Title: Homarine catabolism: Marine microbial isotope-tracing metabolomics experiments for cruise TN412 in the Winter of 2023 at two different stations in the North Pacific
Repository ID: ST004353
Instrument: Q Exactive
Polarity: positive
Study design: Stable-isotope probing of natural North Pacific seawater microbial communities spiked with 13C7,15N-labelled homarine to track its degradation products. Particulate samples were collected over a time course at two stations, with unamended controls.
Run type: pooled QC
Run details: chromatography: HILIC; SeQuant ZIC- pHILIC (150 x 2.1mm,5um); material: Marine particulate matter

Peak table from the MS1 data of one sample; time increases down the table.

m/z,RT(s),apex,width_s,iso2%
117.070,93,4.5e4,23,-
842.803,93,3.8e4,15,-
396.275,93,1.7e5,19,-
293.211,93,1.4e5,22,-
258.054,93,1.1e5,15,-
368.244,93,7.9e4,22,-
347.185,93,7.4e4,7,-
400.306,93,5.9e4,18,-
145.101,93,5.5e4,6,-
332.280,93,5.2e4,7,-
366.227,93,5.0e4,22,-
284.295,93,3.6e4,5,-
109.065,93,3.6e4,19,-
85.077,94,2.2e5,4,-
337.237,94,1.1e5,16,-
330.264,94,1.1e5,17,-
158.154,94,1.1e5,14,-
410.202,94,9.6e4,9,-
105.070,94,8.6e4,20,-
373.199,94,8.6e4,16,-
103.087,94,7.5e4,17,-
496.276,94,6.6e4,14,-
358.259,94,5.6e4,16,-
163.075,94,4.6e4,13,-
395.181,94,3.8e4,11,-
233.112,94,3.2e4,6,-
192.138,94,3.0e4,9,-
98.985,95,2.0e5,8,-
101.071,95,1.9e5,4,-
251.186,95,9.2e4,16,-
300.217,95,8.6e4,10,-
309.206,95,8.6e4,28,-
101.060,95,5.3e4,11,-
140.082,95,5.2e4,9,-
305.174,95,5.0e4,11,-
82.066,95,3.4e4,13,-
81.071,95,3.1e4,8,-
328.248,96,8.7e4,13,-
255.074,96,7.4e4,7,-
233.092,96,7.3e4,5,-
119.086,96,6.9e4,18,-
318.300,96,6.7e4,25,-
217.107,96,6.4e4,17,-
322.186,96,6.1e4,10,-
295.066,96,5.3e4,7,-
307.190,96,4.9e4,13,-
302.233,96,4.9e4,13,-
408.238,96,4.5e4,22,-
140.011,96,4.0e4,6,-
350.231,96,4.0e4,12,-
123.081,96,4.0e4,10,-
408.223,96,3.7e4,11,-
181.122,96,3.4e4,10,-
350.218,97,2.8e5,12,-
410.254,97,1.1e5,18,-
326.233,97,1.0e5,16,-
211.110,97,9.5e4,7,-
287.149,97,9.0e4,11,-
256.167,97,8.3e4,7,-
340.212,97,7.2e4,16,-
342.153,97,6.3e4,13,-
129.070,97,6.0e4,12,-
139.112,97,5.2e4,20,-
298.186,97,4.1e4,12,-
366.176,97,4.1e4,4,-
149.060,97,4.1e4,9,-
142.123,97,4.1e4,14,-
380.190,97,4.0e4,7,-
365.196,97,3.7e4,17,-
383.218,97,3.4e4,8,-
123.117,97,3.3e4,14,-
424.305,97,3.0e4,7,-
91.055,98,2.6e5,51,-
208.191,98,8.9e4,6,-
80.949,98,4.6e4,47,-
103.051,98,3.1e4,5,-
70.066,99,1.8e5,28,-
180.160,99,1.7e5,9,-
356.280,99,1.3e5,17,-
107.071,99,1.1e5,11,-
370.259,99,7.7e4,24,-
346.223,99,7.2e4,11,-
552.302,99,5.4e4,15,-
199.181,99,4.3e4,23,-
273.168,99,4.2e4,10,-
303.157,99,4.0e4,8,-
226.905,99,3.7e4,8,-
123.986,99,3.6e4,10,-
316.201,99,3.3e4,4,-
199.189,100,7.7e4,18,-
89.060,100,7.5e4,11,-
95.050,100,7.5e4,6,-
468.244,100,5.6e4,12,-
171.117,100,4.4e4,17,-
131.086,100,4.4e4,18,-
261.149,100,4.1e4,10,-
185.115,101,1.0e5,9,-
412.270,101,8.8e4,23,-
370.208,101,8.6e4,12,-
197.117,101,7.2e4,14,-
115.076,101,6.0e4,26,-
97.065,101,5.7e4,28,-
147.081,101,5.4e4,19,-
267.123,101,5.3e4,15,-
416.249,101,5.3e4,9,-
398.239,101,4.5e4,8,-
368.229,101,4.0e4,7,-
356.192,101,3.7e4,7,-
196.170,102,2.0e5,15,-
288.253,102,1.7e5,20,-
476.307,102,1.2e5,16,-
372.223,102,8.1e4,9,-
133.086,102,7.6e4,13,-
73.066,102,7.6e4,13,-
216.196,102,6.8e4,13,-
520.333,102,6.5e4,19,-
375.215,102,6.3e4,19,-
109.102,102,5.3e4,34,-
303.121,102,4.8e4,10,-
295.154,102,3.9e4,8,-
342.887,102,3.7e4,21,-
106.972,102,3.6e4,10,-
326.196,103,1.4e5,10,-
349.201,103,9.2e4,17,-
275.126,103,7.1e4,12,-
281.139,103,5.8e4,14,-
426.249,103,5.5e4,16,-
155.107,103,5.4e4,28,-
135.081,103,4.9e4,18,-
183.102,103,4.5e4,8,-
194.154,103,4.1e4,10,-
274.201,103,4.0e4,13,-
294.906,103,3.9e4,16,-
247.246,103,3.9e4,17,-
153.091,103,3.6e4,12,-
359.888,103,3.3e4,8,-
171.149,104,1.8e5,527,-
298.202,104,1.6e5,12,-
166.975,104,9.3e4,137,-
149.117,104,6.5e4,11,-
253.144,104,5.9e4,11,-
398.290,104,5.9e4,23,-
371.183,104,5.4e4,23,-
281.175,104,4.9e4,13,-
822.794,104,4.8e4,19,-
758.820,104,4.5e4,9,-
334.296,104,3.8e4,5,-
327.217,104,3.5e4,6,-
286.202,104,3.2e4,7,-
112.050,104,3.1e4,20,-
432.281,105,1.8e5,15,-
291.272,105,1.1e5,20,-
330.228,105,6.1e4,10,-
284.187,105,5.2e4,15,-
210.059,105,4.1e4,6,-
123.081,105,3.9e4,6,-
197.173,105,3.6e4,9,-
83.536,105,3.6e4,14,-
249.149,105,3.5e4,7,-
101.060,105,3.5e4,8,-
297.206,105,3.4e4,7,-
99.092,105,2.2e5,8,-
328.197,105,1.4e5,11,-
321.155,105,1.1e5,9,-
314.217,105,4.9e4,5,-
111.805,105,4.8e4,25,-
112.421,105,4.2e4,10,-
199.169,105,3.8e4,14,-
91.042,105,3.4e4,11,-
473.198,106,1.9e5,36,-
193.144,106,1.1e5,8,-
238.201,106,5.9e4,8,-
210.170,106,4.9e4,6,-
220.133,106,4.8e4,29,-
389.258,106,4.0e4,7,-
313.126,106,3.7e4,5,-
83.038,106,3.4e4,21,-
221.170,107,1.2e5,32,-
279.159,107,1.1e5,15,-
336.202,107,7.7e4,8,-
389.194,107,4.4e4,20,-
228.934,107,4.3e4,14,-
228.232,107,3.5e4,27,-
225.112,107,3.4e4,7,-
91.055,108,2.3e5,87,-
246.243,108,2.2e5,24,-
156.138,108,1.0e5,9,-
312.181,108,9.9e4,10,-
219.215,108,5.5e4,17,-
369.135,108,5.1e4,29,-
262.238,108,4.3e4,26,-
372.260,108,3.4e4,9,-
388.254,109,2.8e5,13,-
121.065,109,1.3e5,16,-
135.102,109,1.1e5,7,-
184.170,109,9.6e4,14,-
215.126,109,7.1e4,11,-
308.171,109,6.6e4,10,-
422.239,109,6.3e4,11,-
532.296,109,5.8e4,10,-
